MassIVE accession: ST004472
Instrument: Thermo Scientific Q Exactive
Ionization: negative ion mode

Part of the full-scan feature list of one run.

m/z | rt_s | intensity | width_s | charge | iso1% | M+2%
197.807 | 603 | 2.8e5 | 1 | - | - | -
195.810 | 603 | 2.4e5 | 1 | - | - | -
257.819 | 603 | 1.6e5 | 2 | - | - | -
199.805 | 603 | 1.5e5 | 2 | - | - | -
255.822 | 603 | 1.4e5 | 3 | - | - | -
189.858 | 603 | 1.1e5 | 2 | - | - | -
123.963 | 603 | 8.6e5 | 4 | - | - | -
187.860 | 603 | 1.1e5 | 3 | - | - | -
171.139 | 604 | 2.3e5 | 325 | - | - | -
123.961 | 604 | 4.3e5 | 2 | - | - | -
124.051 | 605 | 8.1e5 | 1 | - | - | -
89.024 | 605 | 6.5e5 | 107 | - | - | -
128.071 | 606 | 2.3e5 | 52 | - | - | -
124.050 | 607 | 7.3e5 | 2 | - | - | -
150.039 | 607 | 4.0e5 | 69 | - | - | -
105.989 | 607 | 3.7e5 | 3 | - | - | -
119.035 | 607 | 1.3e5 | 7 | - | - | -
131.139 | 608 | 1.3e5 | 3 | - | - | -
123.964 | 608 | 7.2e5 | 4 | - | - | -
124.051 | 610 | 7.0e5 | 4 | - | - | -
105.989 | 610 | 3.7e5 | 4 | - | - | -
87.008 | 610 | 1.9e5 | 20 | - | - | -
356.171 | 611 | 1.7e5 | 57 | - | - | -
247.166 | 612 | 2.9e5 | 17 | - | - | -
122.976 | 613 | 2.7e5 | 46 | - | - | -
131.139 | 614 | 1.1e5 | 5 | - | - | -
115.040 | 614 | 3.5e5 | 17 | - | - | -
256.059 | 614 | 1.8e5 | 56 | - | - | -
83.025 | 615 | 4.1e5 | 2 | - | - | -
131.071 | 615 | 1.1e5 | 40 | - | - | -
134.047 | 616 | 3.8e5 | 98 | - | - | -
83.025 | 617 | 4.1e5 | 2 | - | - | -
180.143 | 617 | 1.1e5 | 5 | - | - | -
123.963 | 618 | 5.8e5 | 2 | - | - | -
180.145 | 619 | 1.3e5 | 5 | - | - | -
179.988 | 619 | 1.5e5 | 12 | - | - | -
149.047 | 621 | 4.5e5 | 70 | - | - | -
283.078 | 621 | 3.3e5 | 34 | - | - | -
123.962 | 623 | 4.0e5 | 2 | - | - | -
124.051 | 624 | 5.3e5 | 7 | - | - | -
117.019 | 625 | 1.9e5 | 42 | - | - | -
142.998 | 625 | 1.3e5 | 2 | - | - | -
73.029 | 626 | 4.7e5 | 89 | 1 | 5 | -
124.052 | 626 | 4.6e5 | 2 | - | - | -
130.040 | 627 | 5.6e5 | 5 | - | - | -
230.046 | 627 | 1.5e5 | 35 | - | - | -
130.135 | 628 | 5.7e5 | 4 | - | - | -
142.998 | 628 | 1.1e5 | 2 | - | - | -
123.964 | 629 | 4.3e5 | 6 | - | - | -
180.145 | 629 | 1.2e5 | 2 | - | - | -
180.143 | 630 | 1.5e5 | 16 | - | - | -
124.984 | 632 | 1.3e5 | 9 | - | - | -
163.040 | 633 | 2.0e5 | 47 | - | - | -
130.135 | 634 | 2.9e5 | 5 | - | - | -
112.985 | 634 | 1.4e5 | 116 | - | - | -
179.990 | 634 | 1.5e5 | 7 | - | - | -
123.962 | 635 | 4.0e5 | 3 | - | - | -
179.988 | 635 | 1.5e5 | 2 | - | - | -
130.041 | 636 | 2.0e5 | 4 | - | - | -
87.020 | 637 | 1.5e5 | 34 | - | - | -
180.141 | 637 | 1.4e5 | 5 | - | - | -
123.963 | 637 | 3.8e5 | 3 | - | - | -
213.071 | 638 | 6.5e5 | 42 | - | - | -
210.061 | 638 | 1.5e5 | 31 | 1 | 26 | -
124.051 | 639 | 3.9e5 | 4 | - | - | -
180.144 | 639 | 1.5e5 | 4 | - | - | -
207.051 | 639 | 2.1e5 | 32 | 1 | 18 | 19
124.052 | 642 | 3.5e5 | 2 | - | - | -
116.033 | 642 | 1.2e5 | 2 | - | - | -
116.111 | 643 | 1.7e5 | 2 | - | - | -
123.963 | 644 | 3.4e5 | 2 | - | - | -
116.031 | 644 | 2.1e5 | 2 | - | - | -
130.135 | 645 | 1.3e5 | 6 | - | - | -
123.963 | 646 | 3.2e5 | 3 | - | - | -
124.051 | 647 | 3.3e5 | 6 | - | - | -
177.096 | 648 | 1.7e5 | 31 | - | - | -
180.144 | 648 | 1.5e5 | 3 | - | - | -
102.056 | 649 | 1.3e5 | 40 | - | - | -
130.039 | 649 | 1.1e5 | 4 | - | - | -
179.988 | 650 | 1.5e5 | 4 | 1 | 10 | -
241.086 | 650 | 1.5e5 | 53 | - | - | -
116.031 | 651 | 3.0e5 | 2 | - | - | -
116.111 | 651 | 2.7e5 | 5 | - | - | -
152.048 | 651 | 1.5e5 | 52 | - | - | -
116.032 | 652 | 3.1e5 | 3 | - | - | -
297.145 | 652 | 1.5e5 | 30 | - | - | -
123.964 | 653 | 3.0e5 | 3 | - | - | -
179.990 | 653 | 1.5e5 | 3 | - | - | -
124.051 | 654 | 2.8e5 | 7 | - | - | -
123.962 | 654 | 2.8e5 | 3 | - | - | -
179.988 | 654 | 1.4e5 | 2 | - | - | -
116.031 | 655 | 3.3e5 | 6 | - | - | -
116.111 | 658 | 3.8e5 | 10 | - | - | -
124.052 | 660 | 2.3e5 | 7 | - | - | -
123.964 | 661 | 2.6e5 | 7 | - | - | -
209.949 | 661 | 2.1e5 | 20 | 1 | 13 | -
179.990 | 661 | 1.7e5 | 4 | - | - | -
105.989 | 663 | 8.4e5 | 90 | - | - | -
116.031 | 664 | 4.0e5 | 3 | 1 | 10 | -
163.040 | 664 | 2.2e5 | 3 | - | - | -
180.144 | 667 | 2.0e5 | 11 | - | - | -
525.664 | 668 | 1.8e5 | 18 | 2 | 59 | -
116.033 | 668 | 2.3e5 | 2 | - | - | -
238.025 | 669 | 1.2e5 | 52 | - | - | -
93.034 | 671 | 1.5e5 | 81 | - | - | -
163.040 | 671 | 2.3e5 | 24 | - | - | -
119.947 | 671 | 1.6e5 | 24 | - | - | -
116.112 | 672 | 4.1e5 | 1 | - | - | -
119.050 | 672 | 1.7e5 | 72 | - | - | -
327.063 | 673 | 1.9e5 | 41 | - | - | -
262.069 | 673 | 3.0e5 | 42 | 1 | 13 | -
141.071 | 673 | 1.2e5 | 12 | - | - | -
116.031 | 675 | 4.3e5 | 8 | - | - | -
179.988 | 675 | 2.0e5 | 9 | 1 | 10 | -
235.953 | 676 | 1.4e5 | 10 | - | - | -
141.070 | 676 | 1.2e5 | 4 | - | - | -
116.111 | 677 | 5.1e5 | 12 | - | - | -
94.030 | 677 | 8.3e5 | 36 | - | - | -
524.656 | 677 | 1.4e5 | 16 | 2 | 57 | -
116.030 | 678 | 3.2e5 | 1 | - | - | -
501.664 | 678 | 1.2e5 | 16 | - | - | -
116.034 | 679 | 1.6e5 | 2 | - | - | -
225.015 | 680 | 6.7e5 | 12 | - | - | -
116.030 | 680 | 2.7e5 | 2 | - | - | -
279.057 | 680 | 2.2e5 | 9 | - | - | -
222.015 | 680 | 1.8e5 | 29 | - | - | -
180.145 | 680 | 1.6e5 | 10 | - | - | -
179.990 | 680 | 1.8e5 | 10 | - | - | -
166.014 | 680 | 1.5e5 | 29 | - | - | -
184.032 | 681 | 2.8e5 | 7 | - | - | -
124.984 | 682 | 5.8e5 | 8 | - | - | -
124.052 | 682 | 3.4e5 | 10 | - | - | -
246.051 | 682 | 1.7e5 | 6 | - | - | -
403.095 | 682 | 8.7e5 | 8 | - | - | -
314.057 | 682 | 3.5e5 | 9 | - | - | -
306.076 | 682 | 1.5e5 | 7 | - | - | -
172.957 | 682 | 1.4e5 | 11 | - | - | -
200.023 | 682 | 1.2e5 | 8 | - | - | -
368.095 | 682 | 7.2e5 | 7 | - | - | -
187.003 | 682 | 4.0e5 | 7 | - | - | -
252.038 | 682 | 1.6e5 | 9 | - | - | -
219.032 | 682 | 1.1e5 | 6 | - | - | -
343.073 | 683 | 3.4e5 | 8 | - | - | -
316.054 | 683 | 2.5e5 | 9 | - | - | -
159.984 | 683 | 1.2e5 | 7 | - | - | -
492.132 | 683 | 5.0e5 | 7 | 1 | 14 | -
124.051 | 683 | 3.6e5 | 5 | - | - | -
405.091 | 683 | 3.4e5 | 7 | - | - | -
183.004 | 683 | 1.8e5 | 64 | - | - | -
123.963 | 685 | 3.6e5 | 11 | - | - | -
140.964 | 686 | 1.3e5 | 8 | - | - | -
141.071 | 686 | 1.4e5 | 10 | - | - | -
116.110 | 687 | 4.6e5 | 2 | - | - | -
116.032 | 689 | 5.3e5 | 2 | - | - | -
156.990 | 690 | 6.4e5 | 70 | - | - | -
176.981 | 690 | 1.4e5 | 34 | - | - | -
223.019 | 690 | 1.1e5 | 40 | - | - | -
142.020 | 691 | 5.0e5 | 65 | - | - | -
83.025 | 691 | 5.2e5 | 79 | - | - | -
131.090 | 691 | 2.7e5 | 2 | - | - | -
210.999 | 691 | 2.7e5 | 58 | - | - | -
202.026 | 692 | 6.1e5 | 29 | 1 | 19 | 9
116.029 | 692 | 1.4e5 | 3 | - | - | -
283.028 | 692 | 1.4e5 | 21 | - | - | -
124.052 | 693 | 4.4e5 | 1 | - | - | -
140.964 | 694 | 1.3e5 | 3 | - | - | -
116.031 | 694 | 6.7e5 | 8 | 1 | 7 | -
203.023 | 694 | 8.8e5 | 25 | - | - | -
116.111 | 695 | 7.2e5 | 2 | - | - | -
290.102 | 695 | 2.6e5 | 6 | 1 | 7 | -
279.192 | 695 | 1.6e5 | 6 | 1 | 14 | -
141.070 | 695 | 1.4e5 | 6 | - | - | -
223.056 | 695 | 1.1e5 | 3 | - | - | -
352.121 | 695 | 4.4e5 | 7 | - | - | -
116.033 | 696 | 4.3e5 | 2 | - | - | -
116.111 | 696 | 7.8e5 | 3 | - | - | -
124.051 | 696 | 6.3e5 | 5 | - | - | -
198.074 | 696 | 6.6e5 | 36 | 1 | 9 | -
258.083 | 696 | 3.2e5 | 17 | 1 | 14 | -
199.055 | 696 | 1.4e5 | 12 | - | - | -
123.962 | 697 | 5.8e5 | 2 | - | - | -
314.118 | 697 | 7.2e5 | 4 | - | - | -
196.061 | 697 | 5.3e5 | 8 | - | - | -
122.033 | 697 | 1.9e5 | 242 | - | - | -
384.087 | 697 | 1.2e5 | 3 | - | - | -
83.025 | 698 | 5.3e5 | 4 | - | - | -
111.020 | 698 | 2.4e5 | 40 | - | - | -
274.111 | 698 | 1.7e5 | 5 | - | - | -
145.025 | 698 | 1.3e5 | 5 | - | - | -
332.129 | 698 | 1.2e5 | 4 | - | - | -
201.113 | 698 | 1.3e5 | 4 | - | - | -
106.041 | 698 | 1.1e5 | 3 | - | - | -
158.020 | 698 | 2.1e5 | 5 | - | - | -
173.081 | 698 | 1.4e5 | 6 | - | - | -
371.105 | 698 | 1.4e5 | 5 | - | - | -
126.019 | 698 | 1.3e5 | 10 | - | - | -
523.126 | 698 | 1.2e5 | 7 | - | - | -
99.006 | 698 | 1.2e5 | 9 | - | - | -
136.051 | 699 | 3.9e5 | 5 | - | - | -
350.109 | 699 | 3.2e5 | 6 | 1 | 18 | -
266.019 | 699 | 2.2e5 | 11 | 1 | 19 | -
135.045 | 699 | 2.0e5 | 71 | - | - | -
134.047 | 699 | 3.8e5 | 10 | 1 | 14 | -
196.072 | 699 | 3.5e5 | 6 | - | - | -
115.040 | 699 | 4.4e5 | 88 | - | - | -
261.028 | 699 | 2.8e5 | 6 | - | - | -
227.086 | 699 | 2.5e5 | 6 | - | - | -
148.007 | 699 | 1.8e5 | 4 | - | - | -
167.013 | 699 | 1.4e5 | 4 | - | - | -
356.113 | 699 | 1.4e5 | 5 | - | - | -
485.085 | 699 | 1.4e5 | 4 | - | - | -
362.106 | 700 | 8.9e5 | 5 | 1 | 12 | -
199.969 | 700 | 7.0e5 | 8 | - | - | -
106.981 | 700 | 3.8e5 | 2 | - | - | -
144.030 | 700 | 3.1e5 | 10 | - | - | -
108.029 | 700 | 3.4e5 | 3 | - | - | -
96.960 | 700 | 1.6e5 | 7 | - | - | -
139.051 | 700 | 1.1e5 | 6 | - | - | -
105.019 | 700 | 4.3e5 | 8 | - | - | -
462.058 | 700 | 3.3e5 | 6 | 1 | 21 | -
173.093 | 700 | 2.6e5 | 5 | - | - | -
624.065 | 700 | 2.5e5 | 5 | - | - | -
80.965 | 701 | 1.2e5 | 7 | - | - | -
106.981 | 701 | 4.3e5 | 5 | - | - | -
341.113 | 701 | 2.4e5 | 6 | - | - | -
117.037 | 701 | 1.6e5 | 3 | - | - | -
874.093 | 701 | 1.4e5 | 4 | 1 | 34 | -
499.050 | 701 | 7.7e5 | 4 | 1 | 11 | 18
374.036 | 701 | 1.8e5 | 6 | - | - | -
357.108 | 701 | 1.7e5 | 10 | - | - | -
112.040 | 701 | 1.7e5 | 8 | - | - | -
521.032 | 701 | 1.5e5 | 8 | - | - | -
81.045 | 701 | 1.2e5 | 6 | - | - | -
125.004 | 702 | 6.9e5 | 7 | - | - | -
206.010 | 702 | 5.7e5 | 15 | - | - | -
221.066 | 702 | 3.1e5 | 4 | 1 | 17 | -
312.086 | 702 | 2.8e5 | 9 | - | - | -
119.035 | 702 | 2.4e5 | 58 | - | - | -
263.068 | 702 | 1.2e5 | 6 | - | - | -
126.047 | 702 | 1.1e5 | 5 | - | - | -
136.051 | 702 | 6.8e5 | 3 | - | - | -
108.029 | 702 | 3.9e5 | 5 | - | - | -
81.953 | 702 | 3.6e5 | 7 | - | - | -
749.080 | 702 | 2.0e5 | 5 | 1 | 25 | -
183.974 | 702 | 1.6e5 | 8 | - | - | -
217.102 | 702 | 1.2e5 | 7 | - | - | -
117.069 | 702 | 4.3e5 | 10 | - | - | -
309.087 | 703 | 4.2e5 | 8 | - | - | -
150.023 | 703 | 3.2e5 | 4 | - | - | -
312.095 | 703 | 1.3e5 | 5 | - | - | -
117.037 | 703 | 2.6e5 | 2 | - | - | -
311.094 | 703 | 1.2e5 | 7 | - | - | -
124.052 | 704 | 8.2e5 | 4 | - | - | -
116.035 | 704 | 4.5e5 | 6 | - | - | -
154.965 | 704 | 1.1e5 | 4 | - | - | -
74.999 | 704 | 2.7e5 | 4 | - | - | -
309.109 | 704 | 1.7e5 | 5 | - | - | -
175.024 | 704 | 1.4e5 | 7 | - | - | -
242.043 | 704 | 1.2e5 | 6 | - | - | -
212.059 | 705 | 1.2e5 | 8 | - | - | -
116.110 | 705 | 8.7e5 | 2 | 1 | 6 | -
73.029 | 705 | 3.7e5 | 4 | - | - | -
115.040 | 706 | 5.0e5 | 12 | - | - | -
91.031 | 706 | 4.5e5 | 4 | - | - | -
117.037 | 706 | 4.1e5 | 4 | - | - | -
94.030 | 706 | 3.3e5 | 7 | - | - | -
123.964 | 706 | 3.2e5 | 2 | - | - | -
370.057 | 706 | 1.1e5 | 7 | - | - | -
304.159 | 706 | 1.2e5 | 10 | - | - | -
116.030 | 706 | 8.6e5 | 2 | - | - | -
121.972 | 706 | 1.6e5 | 15 | - | - | -
94.980 | 707 | 7.3e5 | 16 | - | - | -
301.151 | 707 | 5.8e5 | 10 | - | - | -
167.013 | 707 | 1.8e5 | 10 | - | - | -
181.966 | 707 | 1.7e5 | 6 | - | - | -
116.033 | 707 | 6.0e5 | 2 | - | - | -
303.158 | 707 | 4.1e5 | 11 | - | - | -
165.019 | 707 | 4.0e5 | 15 | - | - | -
91.031 | 708 | 5.4e5 | 2 | - | - | -
292.060 | 708 | 1.8e5 | 8 | - | - | -
366.150 | 708 | 4.5e5 | 21 | 1 | 10 | -
73.029 | 708 | 3.8e5 | 2 | - | - | -
208.985 | 708 | 1.8e5 | 4 | - | - | -
148.051 | 708 | 3.2e5 | 6 | - | - | -
139.043 | 708 | 1.7e5 | 3 | - | - | -
116.030 | 709 | 5.1e5 | 3 | - | - | -
137.986 | 709 | 1.3e5 | 17 | - | - | -
122.975 | 709 | 6.7e5 | 17 | - | - | -
92.062 | 709 | 2.5e5 | 8 | - | - | -
378.149 | 709 | 4.0e5 | 54 | - | - | -
91.031 | 709 | 6.9e5 | 3 | - | - | -
135.971 | 709 | 2.9e5 | 31 | - | - | -
304.060 | 709 | 1.8e5 | 11 | - | - | -
182.971 | 709 | 1.6e5 | 17 | - | - | -
134.047 | 710 | 3.3e5 | 2 | - | - | -
244.923 | 710 | 1.5e5 | 9 | - | - | -
140.986 | 710 | 1.2e5 | 19 | - | - | -
173.056 | 710 | 6.5e5 | 7 | - | - | -
72.993 | 710 | 2.9e5 | 10 | - | - | -
227.067 | 710 | 1.8e5 | 15 | - | - | -
244.919 | 710 | 1.7e5 | 10 | - | - | -
74.999 | 710 | 4.6e5 | 5 | - | - | -
127.051 | 710 | 1.2e5 | 7 | - | - | -
116.112 | 711 | 4.8e5 | 3 | - | - | -
155.046 | 711 | 1.3e5 | 7 | - | - | -
167.021 | 711 | 1.2e5 | 9 | - | - | -
220.944 | 711 | 2.7e5 | 3 | - | - | -
87.009 | 711 | 2.2e5 | 122 | - | - | -
171.066 | 711 | 1.8e5 | 10 | - | - | -
73.029 | 712 | 3.8e5 | 3 | - | - | -
518.101 | 712 | 1.7e5 | 6 | 1 | 19 | -
327.046 | 712 | 1.5e5 | 9 | - | - | -
307.049 | 712 | 1.2e5 | 33 | - | - | -
306.040 | 713 | 4.5e5 | 6 | - | - | -
134.047 | 713 | 3.0e5 | 3 | 1 | 7 | -
359.140 | 713 | 1.1e5 | 7 | - | - | -
94.980 | 713 | 6.5e5 | 3 | - | - | -
307.040 | 713 | 2.8e5 | 47 | - | - | -
139.043 | 713 | 2.4e5 | 5 | - | - | -
124.991 | 713 | 2.3e5 | 21 | - | - | -
118.081 | 713 | 1.2e5 | 10 | - | - | -
73.029 | 714 | 3.6e5 | 3 | - | - | -
253.086 | 714 | 1.6e5 | 8 | - | - | -
153.058 | 714 | 1.3e5 | 9 | - | - | -
92.006 | 714 | 3.6e5 | 12 | - | - | -
134.047 | 714 | 3.0e5 | 1 | - | - | -
247.945 | 714 | 1.3e5 | 17 | - | - | -
139.043 | 715 | 2.2e5 | 4 | - | - | -
378.140 | 715 | 1.8e5 | 18 | - | - | -
74.999 | 715 | 6.3e5 | 5 | - | - | -
215.032 | 715 | 6.0e5 | 42 | - | - | -
87.027 | 715 | 3.1e5 | 12 | - | - | -
131.035 | 715 | 2.8e5 | 5 | - | - | -
307.093 | 715 | 1.1e5 | 8 | - | - | -
159.029 | 715 | 8.7e5 | 16 | - | - | -
73.020 | 715 | 4.3e5 | 10 | - | - | -
135.030 | 715 | 3.8e5 | 11 | - | - | -
92.062 | 715 | 3.6e5 | 5 | - | - | -
245.217 | 715 | 3.3e5 | 10 | - | - | -
153.058 | 715 | 1.5e5 | 3 | - | - | -
316.170 | 715 | 1.4e5 | 35 | - | - | -
221.156 | 716 | 7.1e5 | 12 | - | - | -
89.024 | 716 | 6.9e5 | 7 | - | - | -
94.980 | 716 | 6.6e5 | 19 | - | - | -
122.045 | 716 | 6.4e5 | 12 | - | - | -
131.044 | 716 | 5.9e5 | 11 | - | - | -
76.039 | 716 | 2.2e5 | 10 | - | - | -
131.035 | 716 | 2.8e5 | 2 | - | - | -
220.947 | 716 | 6.8e5 | 10 | - | - | -
73.020 | 716 | 4.4e5 | 1 | - | - | -
134.047 | 717 | 3.1e5 | 3 | - | - | -
245.222 | 717 | 3.1e5 | 10 | - | - | -
131.090 | 717 | 3.7e5 | 29 | - | - | -
217.029 | 717 | 1.8e5 | 42 | - | - | -
92.928 | 717 | 1.4e5 | 3 | - | - | -
133.014 | 718 | 1.1e5 | 36 | - | - | -
100.030 | 718 | 7.4e5 | 15 | - | - | -
242.052 | 718 | 1.2e5 | 39 | - | - | -
74.999 | 718 | 5.7e5 | 4 | - | - | -
162.839 | 719 | 4.5e5 | 3 | - | - | -
160.842 | 719 | 4.3e5 | 3 | - | - | -
139.043 | 719 | 2.1e5 | 3 | - | - | -
164.836 | 719 | 1.1e5 | 3 | - | - | -
244.977 | 719 | 3.1e5 | 4 | - | - | -
87.027 | 719 | 3.1e5 | 1 | - | - | -
184.997 | 720 | 9.0e5 | 3 | - | - | -
148.051 | 720 | 5.5e5 | 13 | - | - | -
115.040 | 720 | 4.4e5 | 4 | - | - | -
248.198 | 720 | 1.4e5 | 15 | - | - | -
118.083 | 720 | 1.3e5 | 2 | - | - | -
139.043 | 721 | 1.9e5 | 3 | - | - | -
122.975 | 721 | 4.3e5 | 7 | - | - | -
131.035 | 721 | 4.2e5 | 3 | - | - | -
92.063 | 721 | 3.8e5 | 10 | - | - | -
72.993 | 721 | 2.7e5 | 15 | - | - | -
74.044 | 721 | 2.0e5 | 9 | - | - | -
179.038 | 722 | 9.1e5 | 32 | - | - | -
223.055 | 722 | 7.5e5 | 4 | - | - | -
131.044 | 722 | 5.8e5 | 8 | - | - | -
135.045 | 722 | 2.7e5 | 123 | - | - | -
153.058 | 722 | 1.6e5 | 8 | - | - | -
114.056 | 723 | 3.0e5 | 18 | - | - | -
134.047 | 723 | 3.4e5 | 9 | - | - | -
89.024 | 723 | 6.3e5 | 2 | - | - | -
120.016 | 723 | 1.1e5 | 11 | - | - | -
100.030 | 724 | 8.1e5 | 7 | - | - | -
73.020 | 724 | 5.1e5 | 9 | - | - | -
131.035 | 724 | 4.2e5 | 3 | - | - | -
128.071 | 724 | 2.7e5 | 26 | - | - | -
87.027 | 724 | 3.6e5 | 3 | - | - | -
290.088 | 724 | 1.8e5 | 10 | - | - | -
74.999 | 724 | 6.6e5 | 5 | - | - | -
148.051 | 724 | 5.8e5 | 4 | - | - | -
143.023 | 724 | 2.4e5 | 44 | - | - | -
259.076 | 725 | 1.1e5 | 29 | - | - | -
333.043 | 725 | 1.1e5 | 6 | - | - | -
165.019 | 725 | 4.7e5 | 7 | 1 | 10 | -
225.054 | 726 | 3.4e5 | 40 | - | - | -
87.027 | 726 | 3.3e5 | 2 | - | - | -
131.035 | 726 | 4.2e5 | 2 | 1 | 6 | -
